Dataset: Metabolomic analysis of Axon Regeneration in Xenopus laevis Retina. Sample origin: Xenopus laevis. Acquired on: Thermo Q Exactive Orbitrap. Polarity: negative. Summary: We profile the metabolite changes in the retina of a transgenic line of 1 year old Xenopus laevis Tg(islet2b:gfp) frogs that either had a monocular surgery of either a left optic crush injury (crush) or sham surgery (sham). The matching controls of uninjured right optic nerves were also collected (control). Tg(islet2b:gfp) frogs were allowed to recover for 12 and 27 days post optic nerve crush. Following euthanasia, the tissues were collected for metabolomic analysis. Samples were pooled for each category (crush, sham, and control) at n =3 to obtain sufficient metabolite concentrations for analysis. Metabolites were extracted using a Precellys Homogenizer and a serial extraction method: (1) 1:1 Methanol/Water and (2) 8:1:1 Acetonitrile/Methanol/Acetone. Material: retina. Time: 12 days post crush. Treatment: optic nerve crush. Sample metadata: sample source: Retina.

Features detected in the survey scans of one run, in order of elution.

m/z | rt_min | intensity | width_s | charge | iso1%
119.9459 | 2.00 | 1.1e4 | 8 | - | -
273.8274 | 2.00 | 1.1e4 | 15 | - | -
195.8155 | 2.00 | 1.0e4 | 6 | - | -
288.0874 | 2.00 | 9.1e3 | 10 | - | -
387.0782 | 2.00 | 8.2e3 | 17 | - | -
230.7661 | 2.00 | 7.7e3 | 12 | - | -
161.8749 | 2.00 | 7.6e3 | 7 | - | -
143.8641 | 2.00 | 7.5e3 | 7 | - | -
197.8139 | 2.00 | 7.3e3 | 12 | - | -
432.0967 | 2.00 | 7.1e3 | 12 | - | -
228.7985 | 2.00 | 6.9e3 | 7 | - | -
156.8766 | 2.00 | 5.3e3 | 15 | - | -
265.8773 | 2.00 | 5.1e3 | 10 | - | -
174.8642 | 2.00 | 4.4e3 | 10 | - | -
87.7182 | 2.00 | 4.4e3 | 13 | - | -
217.8652 | 2.00 | 4.3e3 | 21 | - | -
148.9054 | 2.00 | 4.2e3 | 16 | - | -
258.8190 | 2.00 | 3.8e3 | 5 | - | -
155.8762 | 2.00 | 3.7e3 | 9 | - | -
71.5203 | 2.00 | 3.7e3 | 19 | - | -
256.8220 | 2.00 | 3.6e3 | 13 | - | -
199.8110 | 2.00 | 3.6e3 | 16 | - | -
167.0046 | 2.00 | 3.6e3 | 25 | - | -
200.8713 | 2.00 | 3.4e3 | 28 | - | -
287.1515 | 2.00 | 3.1e3 | 7 | - | -
227.8942 | 2.00 | 2.9e3 | 7 | - | -
222.7645 | 2.02 | 5.3e4 | 4 | - | -
170.8701 | 2.02 | 4.8e4 | 4 | - | -
189.9310 | 2.02 | 4.5e4 | 4 | - | -
257.8192 | 2.02 | 4.4e4 | 4 | - | -
248.9605 | 2.02 | 3.9e4 | 4 | - | -
209.8334 | 2.02 | 3.7e4 | 4 | - | -
128.9585 | 2.02 | 3.6e4 | 4 | - | -
135.9699 | 2.02 | 3.3e4 | 4 | - | -
235.9260 | 2.02 | 3.1e4 | 12 | - | -
307.9608 | 2.02 | 3.0e4 | 5 | - | -
82.9528 | 2.02 | 2.6e4 | 5 | - | -
298.9431 | 2.02 | 2.2e4 | 27 | - | -
102.9556 | 2.02 | 2.2e4 | 4 | - | -
179.9021 | 2.02 | 2.2e4 | 4 | - | -
182.8960 | 2.02 | 1.7e4 | 4 | - | -
144.8939 | 2.02 | 1.6e4 | 27 | - | -
118.0134 | 2.02 | 1.6e4 | 4 | - | -
98.9056 | 2.02 | 1.5e4 | 27 | - | -
192.9283 | 2.02 | 1.5e4 | 4 | - | -
277.1308 | 2.02 | 1.5e4 | 12 | - | -
169.8732 | 2.02 | 1.4e4 | 4 | - | -
163.8386 | 2.02 | 1.4e4 | 4 | - | -
258.9160 | 2.02 | 1.3e4 | 4 | - | -
170.9435 | 2.02 | 1.2e4 | 7 | - | -
325.1845 | 2.02 | 1.2e4 | 5 | - | -
188.9325 | 2.02 | 1.2e4 | 4 | - | -
152.9245 | 2.02 | 1.1e4 | 4 | - | -
196.9465 | 2.02 | 1.1e4 | 4 | - | -
264.9346 | 2.02 | 1.1e4 | 4 | - | -
126.8799 | 2.02 | 8.6e3 | 4 | - | -
225.8970 | 2.02 | 8.4e3 | 12 | - | -
384.9358 | 2.02 | 8.1e3 | 9 | - | -
128.8770 | 2.02 | 7.3e3 | 4 | - | -
171.8702 | 2.02 | 6.4e3 | 4 | - | -
89.0231 | 2.02 | 6.1e3 | 9 | - | -
124.9539 | 2.02 | 6.0e3 | 15 | - | -
88.0027 | 2.02 | 5.6e3 | 15 | - | -
203.8439 | 2.02 | 5.6e3 | 5 | - | -
181.8992 | 2.02 | 5.6e3 | 6 | - | -
118.9297 | 2.02 | 5.4e3 | 7 | - | -
183.8477 | 2.02 | 5.4e3 | 18 | - | -
452.9231 | 2.02 | 5.3e3 | 20 | - | -
110.9327 | 2.02 | 5.1e3 | 12 | - | -
161.8644 | 2.02 | 4.8e3 | 12 | - | -
154.9228 | 2.02 | 4.7e3 | 16 | - | -
332.1231 | 2.02 | 4.7e3 | 13 | - | -
224.9826 | 2.02 | 4.3e3 | 5 | - | -
408.1792 | 2.02 | 4.0e3 | 26 | - | -
167.9003 | 2.02 | 4.0e3 | 29 | - | -
156.9956 | 2.02 | 3.8e3 | 22 | - | -
87.7179 | 2.02 | 3.6e3 | 21 | - | -
164.1015 | 2.02 | 3.3e3 | 12 | - | -
288.0831 | 2.02 | 3.2e3 | 9 | - | -
273.7417 | 2.07 | 6.7e3 | 12 | - | -
276.7138 | 2.07 | 4.2e3 | 12 | - | -
199.8231 | 2.09 | 6.1e4 | 8 | - | -
164.0040 | 2.09 | 5.5e4 | 15 | - | -
218.8168 | 2.09 | 5.1e4 | 13 | - | -
236.0869 | 2.09 | 5.1e4 | 12 | - | -
300.0968 | 2.09 | 4.9e4 | 10 | - | -
173.0844 | 2.09 | 4.6e4 | 13 | - | -
271.7438 | 2.09 | 4.5e4 | 8 | - | -
220.8139 | 2.09 | 4.5e4 | 25 | - | -
208.7861 | 2.09 | 4.3e4 | 8 | - | -
226.7607 | 2.09 | 4.2e4 | 7 | - | -
124.9233 | 2.09 | 4.2e4 | 10 | - | -
233.8083 | 2.09 | 4.2e4 | 10 | - | -
190.9999 | 2.09 | 4.1e4 | 13 | - | -
231.8103 | 2.09 | 4.1e4 | 6 | - | -
314.1125 | 2.09 | 4.0e4 | 7 | 1 | 16
313.6959 | 2.09 | 3.5e4 | 12 | - | -
224.8033 | 2.09 | 3.4e4 | 6 | - | -
126.9213 | 2.09 | 3.4e4 | 10 | - | -
80.9156 | 2.09 | 3.3e4 | 10 | - | -
